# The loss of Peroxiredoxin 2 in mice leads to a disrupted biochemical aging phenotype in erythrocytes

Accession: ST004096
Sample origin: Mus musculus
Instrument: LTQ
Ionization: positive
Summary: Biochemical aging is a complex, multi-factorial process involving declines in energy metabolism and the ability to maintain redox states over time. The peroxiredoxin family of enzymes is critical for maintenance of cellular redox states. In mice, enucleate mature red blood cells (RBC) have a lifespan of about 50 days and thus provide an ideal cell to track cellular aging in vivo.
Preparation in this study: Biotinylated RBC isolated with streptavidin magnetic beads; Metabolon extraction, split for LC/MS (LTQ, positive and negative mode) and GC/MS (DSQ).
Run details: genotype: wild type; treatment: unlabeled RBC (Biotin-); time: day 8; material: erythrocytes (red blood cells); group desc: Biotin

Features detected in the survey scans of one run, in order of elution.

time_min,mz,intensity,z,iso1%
3.51,652.3,2.1e4,1,44
3.51,441.2,1.2e4,1,38
3.52,370.2,1.3e4,-,-
3.52,342.1,1.2e4,-,-
3.52,666.3,1.0e4,1,51
3.52,263.1,8.8e3,-,-
3.52,371.2,8.5e3,-,-
3.52,804.9,7.9e3,-,-
3.53,178.1,2.2e4,-,-
3.53,141.2,1.7e4,-,-
3.53,389.3,1.4e4,-,-
3.53,310.1,9.7e3,-,-
3.53,344.1,8.1e3,-,-
3.54,166.1,5.1e4,-,-
3.54,308.2,1.3e4,-,-
3.54,612.5,1.2e4,-,-
3.54,309.1,1.0e4,-,-
3.55,448.0,5.7e4,-,-
3.55,448.9,5.7e4,1,45
3.55,427.2,4.0e4,-,-
3.55,220.1,3.7e4,-,-
3.55,418.3,3.6e4,-,-
3.55,450.6,2.8e4,-,-
3.55,269.2,2.5e4,-,-
3.55,362.6,2.5e4,-,-
3.55,145.1,2.0e4,-,-
3.55,420.2,1.8e4,-,-
3.55,452.1,1.7e4,-,-
3.55,277.0,1.3e4,-,-
3.55,398.2,1.3e4,-,-
3.55,293.1,1.3e4,-,-
3.55,320.5,1.1e4,-,-
3.55,759.5,1.0e4,-,-
3.55,402.4,1.0e4,-,-
3.55,303.1,9.4e3,-,-
3.55,339.2,8.8e3,-,-
3.55,692.1,8.5e3,-,-
3.55,446.9,7.0e4,-,-
3.55,361.7,6.0e4,1,27
3.55,580.0,5.2e4,1,56
